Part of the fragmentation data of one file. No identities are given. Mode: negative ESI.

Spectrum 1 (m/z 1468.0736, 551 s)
mass_to_charge = np.array([305.2482,281.2495,724.5322,279.2330,742.5409,570.4136,749.2294,564.2645,654.3121,433.3679,340.0344,203.1395,167.8146,155.0188])
i = np.array([999,629,534,446,420,110,106,87,87,87,86,83,73,71])

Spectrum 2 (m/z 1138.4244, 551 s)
mass_to_charge = np.array([305.2480,216.9284,844.4866,198.9187,724.5361,625.2827,850.7388,96.9694,660.2089,338.7597,159.1612])
i = np.array([999,980,737,393,313,233,218,214,193,187,172])

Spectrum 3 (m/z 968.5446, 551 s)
mass_to_charge = np.array([96.9697,305.2487,78.9588,750.5461,176.9358,194.9457,870.5120,580.9958,537.7503,402.7821,537.6686,120.9196])
i = np.array([999,757,366,353,267,87,83,73,68,64,63,58])

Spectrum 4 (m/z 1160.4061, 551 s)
mass_to_charge = np.array([305.2480,318.8769,336.8862,724.5360,216.9293,694.6707,504.7638,1041.3396,841.6841,413.3083,207.1380])
i = np.array([999,432,320,298,276,249,244,236,222,211,198])

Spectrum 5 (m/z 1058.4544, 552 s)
mass_to_charge = np.array([216.9285,862.5096,198.9179,281.2479,279.2331,742.5438,283.2650,540.9839,96.9695,822.2582,762.3787,78.9587,223.1845,443.9312])
i = np.array([999,933,802,400,337,332,287,264,245,242,214,210,188,174])

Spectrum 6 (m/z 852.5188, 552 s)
mass_to_charge = np.array([291.2337,283.2637,305.2481,754.5424,269.2502,140.0114,292.2370,480.3083,111.9185])
i = np.array([999,396,358,287,116,44,43,37,34])

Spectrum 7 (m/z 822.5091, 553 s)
mass_to_charge = np.array([305.2489,724.5308,436.2832,277.2177,418.2730,96.9696,306.2523,78.9587])
i = np.array([999,262,124,74,40,35,35,30])

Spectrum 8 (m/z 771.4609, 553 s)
mass_to_charge = np.array([255.2334,281.2488,152.9956,673.4841,391.2268,78.9589,307.2645,308.2686,282.2514,417.2414,309.2713,409.2358,96.9599,435.2483,283.2612,590.1716,220.9028,120.8409,97.9232,193.7980])
i = np.array([999,747,612,381,304,239,235,209,195,179,117,88,85,71,69,62,55,54,47,46])

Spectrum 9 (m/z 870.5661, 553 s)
mass_to_charge = np.array([96.9696,305.2488,78.9585,750.5468,726.1884,729.1507,462.2989,209.0301,425.0471,828.4711])
i = np.array([999,873,330,87,56,54,50,50,48,48])

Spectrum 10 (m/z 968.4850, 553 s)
mass_to_charge = np.array([305.2489,96.9697,750.5465,78.9587,870.5137,462.2985,198.9187,216.9281,176.9364,444.2939,570.5779,636.2996,446.2733,623.8859,882.4629])
i = np.array([999,446,357,176,144,123,66,49,36,36,34,33,33,31,31])

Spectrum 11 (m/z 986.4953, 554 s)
mass_to_charge = np.array([307.2642,281.2482,768.5569,96.9697,78.9587,888.5151,198.9184,905.8207,641.3407,234.8916,670.4988,699.8043,398.1472,127.0429])
i = np.array([999,564,558,135,116,102,73,68,62,61,61,60,55,51])

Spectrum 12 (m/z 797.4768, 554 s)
mass_to_charge = np.array([281.2491,152.9957,699.4973,417.2419,78.9587,435.2514,683.9888,307.2658,542.0091,687.1754,294.0121,96.9695,324.3481,136.0667])
i = np.array([999,320,248,243,108,92,63,60,55,55,54,53,50,50])

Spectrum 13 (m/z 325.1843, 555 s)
mass_to_charge = np.array([325.1844,183.0124,128.9311,202.2579])
i = np.array([999,10,7,6])

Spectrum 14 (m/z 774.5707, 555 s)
mass_to_charge = np.array([405.2778,78.9586,687.5405,423.2885,327.2350,745.5922])
i = np.array([999,300,300,147,45,31])

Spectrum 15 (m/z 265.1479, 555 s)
mass_to_charge = np.array([265.1480,96.9601])
i = np.array([999,279])

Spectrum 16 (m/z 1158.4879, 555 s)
mass_to_charge = np.array([216.9286,198.9185,96.9695,176.9356,314.9052,296.8951,442.7687,597.3856,1056.9126])
i = np.array([999,510,324,66,62,46,46,43,42])

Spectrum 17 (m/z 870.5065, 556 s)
mass_to_charge = np.array([305.2488,96.9695,78.9589,750.5604,462.2973,699.0082,343.0829,638.6426,155.9385,87.9538])
i = np.array([999,428,198,93,80,68,59,54,54,45])

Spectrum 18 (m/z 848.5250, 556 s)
mass_to_charge = np.array([305.2489,750.5469,462.2993,444.2874,306.2516])
i = np.array([999,232,127,40,35])

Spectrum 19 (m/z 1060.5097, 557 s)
mass_to_charge = np.array([216.9287,198.9185,96.9696,78.9588,176.9360,567.7908,980.1653,495.1097,931.2641,390.1241,141.9955,159.9184,87.8867])
i = np.array([999,689,408,240,75,51,46,45,44,42,41,39,37])

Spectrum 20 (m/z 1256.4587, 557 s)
mass_to_charge = np.array([216.9285,96.9699,198.9179,314.9054,1063.0216,161.1647,744.9993,675.4870,96.9755])
i = np.array([999,382,350,231,66,63,61,58,50])

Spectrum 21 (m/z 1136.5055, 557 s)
mass_to_charge = np.array([96.9699,842.5700,78.9587,194.9469,176.9362,383.2970,445.4895,226.1694,392.7956,484.1979,534.7830,261.8658,352.1821,146.0151,94.0787])
i = np.array([999,482,441,429,235,126,121,119,116,115,114,106,103,97,94])

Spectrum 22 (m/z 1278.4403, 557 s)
mass_to_charge = np.array([318.8761,336.8887,300.8661,216.9278,198.9173,802.9316,96.9695,131.9740,88.0650,94.9116])
i = np.array([999,896,639,428,156,86,77,74,68,64])

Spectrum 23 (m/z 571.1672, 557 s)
mass_to_charge = np.array([473.1897,474.1919,491.1993])
i = np.array([999,80,38])

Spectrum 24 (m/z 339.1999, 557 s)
mass_to_charge = np.array([339.2002,223.3112,115.4675,81.8391,62.1213,79.2671,71.1695])
i = np.array([999,25,22,19,19,19,18])

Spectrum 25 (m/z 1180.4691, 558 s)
mass_to_charge = np.array([318.8779,300.8661,336.8864,216.9280,96.9698,1139.7576,109.1441,182.2235])
i = np.array([999,867,504,206,197,173,120,120])

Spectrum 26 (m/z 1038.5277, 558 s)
mass_to_charge = np.array([96.9696,78.9587,176.9359,194.9465,842.5771])
i = np.array([999,326,296,264,183])

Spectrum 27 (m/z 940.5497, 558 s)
mass_to_charge = np.array([96.9696,78.9588,176.9356,194.9467])
i = np.array([999,235,167,123])

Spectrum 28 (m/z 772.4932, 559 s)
mass_to_charge = np.array([255.2333,227.2014,674.5130,256.2370,281.2484,282.2522,96.9693,478.8296,436.2865,78.9587])
i = np.array([999,315,294,54,44,42,41,37,36,31])

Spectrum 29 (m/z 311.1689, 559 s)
mass_to_charge = np.array([311.1691,183.0121,155.9775,101.8845])
i = np.array([999,27,6,6])

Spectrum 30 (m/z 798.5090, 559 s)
mass_to_charge = np.array([281.2488,255.2330,700.5302,436.2817,78.9587,282.2524,96.9695,462.2983])
i = np.array([999,437,322,74,55,50,40,35])

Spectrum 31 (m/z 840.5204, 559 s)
mass_to_charge = np.array([279.2332,283.2644,742.5416,281.2487,152.9957,96.9696,78.9587,480.3098,303.2334,140.0118,419.2564,753.5413,333.2788])
i = np.array([999,415,217,139,62,54,52,50,47,41,39,34,33])

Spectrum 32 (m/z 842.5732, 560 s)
mass_to_charge = np.array([96.9696,78.9588,280.2368,744.5419,279.2327])
i = np.array([999,229,62,62,60])

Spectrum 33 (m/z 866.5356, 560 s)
mass_to_charge = np.array([305.2489,283.2648,768.5589,307.2645,281.2491,279.2345,96.9697,480.3077,78.9586,140.0120,152.9960,309.2817])
i = np.array([999,350,312,203,155,124,86,53,50,50,47,42])

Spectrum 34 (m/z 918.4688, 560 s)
mass_to_charge = np.array([281.2486,700.5295,255.2333,96.9697,820.4904,198.9180,216.9281,78.9587,283.2634,436.2830,241.0110])
i = np.array([999,307,306,269,225,181,96,90,49,39,32])

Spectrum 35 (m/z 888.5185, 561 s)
mass_to_charge = np.array([283.2647,329.2486,309.2805,241.0124,792.5561,152.9958,78.9589,419.2597,285.2589,581.3098,748.5927,585.4542,419.0407,76.9857,149.1821,81.9616])
i = np.array([999,592,583,387,263,219,92,72,68,63,56,50,42,40,37,37])

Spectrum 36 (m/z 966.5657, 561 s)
mass_to_charge = np.array([96.9697,78.9589,176.9366,194.9460,668.1187,537.1904,142.8810,510.3684,147.9112,67.0446])
i = np.array([999,471,243,103,65,53,51,50,49,49])

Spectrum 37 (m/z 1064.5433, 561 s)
mass_to_charge = np.array([96.9696,194.9467,78.9588,176.9357,754.6959,640.1541,981.2388,191.1265,440.5177,231.0297,101.9177])
i = np.array([999,333,321,116,96,85,84,73,72,70,67])

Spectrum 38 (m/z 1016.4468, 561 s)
mass_to_charge = np.array([281.2489,216.9287,820.4924,198.9185,700.5309,96.9695,436.2829,78.9589,255.2326,965.2537,542.6702,884.7823,521.8035,80.0929])
i = np.array([999,639,541,452,421,218,72,70,65,48,47,46,44,38])

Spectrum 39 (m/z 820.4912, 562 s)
mass_to_charge = np.array([281.2487,700.5308,255.2331,436.2826,253.2180])
i = np.array([999,278,98,88,34])

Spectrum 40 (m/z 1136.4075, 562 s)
mass_to_charge = np.array([318.8788,336.8885,281.2475,300.8654,700.5342,96.9695,922.4479,216.9283,78.9585,336.1947,342.1687,444.7944])
i = np.array([999,988,980,652,614,524,284,281,188,171,163,160])

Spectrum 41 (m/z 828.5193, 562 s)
mass_to_charge = np.array([281.2491,269.2485,730.5406,267.2338,283.2637,96.9696,295.2633,152.9957,616.9044])
i = np.array([999,320,269,232,43,40,38,31,31])

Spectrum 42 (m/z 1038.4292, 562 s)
mass_to_charge = np.array([281.2487,96.9696,700.5287,198.9182,78.9587,300.8653,194.9467,216.9291,820.4999,922.4512,796.1682,176.9355,397.3354,624.8997,158.8042,87.8742,87.8789,84.8681])
i = np.array([999,637,385,237,147,128,119,117,104,95,80,69,68,67,61,59,58,57])

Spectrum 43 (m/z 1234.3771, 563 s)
mass_to_charge = np.array([336.8880,318.8766,700.5353,300.8660,216.9292,281.2481,940.4412,922.4435,549.4167,224.1118,87.8923,200.7712])
i = np.array([999,737,531,290,244,214,198,162,151,136,125,120])

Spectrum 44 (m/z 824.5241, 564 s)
mass_to_charge = np.array([281.2488,726.5461,462.2980,282.2521])
i = np.array([999,210,63,32])

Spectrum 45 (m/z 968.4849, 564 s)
mass_to_charge = np.array([303.2330,750.5471,96.9696,870.5060,464.3144,78.9588,198.9187,305.2466,216.9286,823.8268,691.9180,86.9940,544.3616,255.9541])
i = np.array([999,608,463,300,269,210,200,87,70,63,61,53,52,50])

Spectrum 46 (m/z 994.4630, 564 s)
mass_to_charge = np.array([96.9696,281.2485,700.5310,329.2496,194.9468,176.9363,479.7876,438.3531,526.9708,275.0895,93.0265])
i = np.array([999,758,710,375,310,246,185,172,168,155,148])

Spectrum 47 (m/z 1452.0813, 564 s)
mass_to_charge = np.array([281.2484,303.2339,750.5505,700.5334,1137.8926,765.7634,366.2679,598.8406,446.3022,401.7038,186.2086])
i = np.array([999,920,616,383,117,114,112,111,99,98,91])

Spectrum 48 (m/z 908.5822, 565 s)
mass_to_charge = np.array([96.9697,78.9588])
i = np.array([999,340])

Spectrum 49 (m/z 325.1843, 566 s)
mass_to_charge = np.array([325.1845,183.0120,154.1603,217.2269,122.9423,90.8802])
i = np.array([999,26,8,6,6,6])

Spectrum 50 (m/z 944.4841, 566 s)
mass_to_charge = np.array([281.2488,726.5487,96.9696,846.5093,198.9183,78.9587,462.2985,281.2797,216.9296])
i = np.array([999,296,185,176,100,79,35,34,32])

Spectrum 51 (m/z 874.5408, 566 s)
mass_to_charge = np.array([329.2490,776.5637,464.3134,285.2589,446.3022])
i = np.array([999,303,108,73,63])

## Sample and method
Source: Homo sapiens
Acquired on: Thermo Q Exactive Orbitrap
Strain: LNCaP AI
Method: negative polarity, reversed-phase C18
Material: LNCaP AI cells
Extract: butanol-methanol (1:1)
Run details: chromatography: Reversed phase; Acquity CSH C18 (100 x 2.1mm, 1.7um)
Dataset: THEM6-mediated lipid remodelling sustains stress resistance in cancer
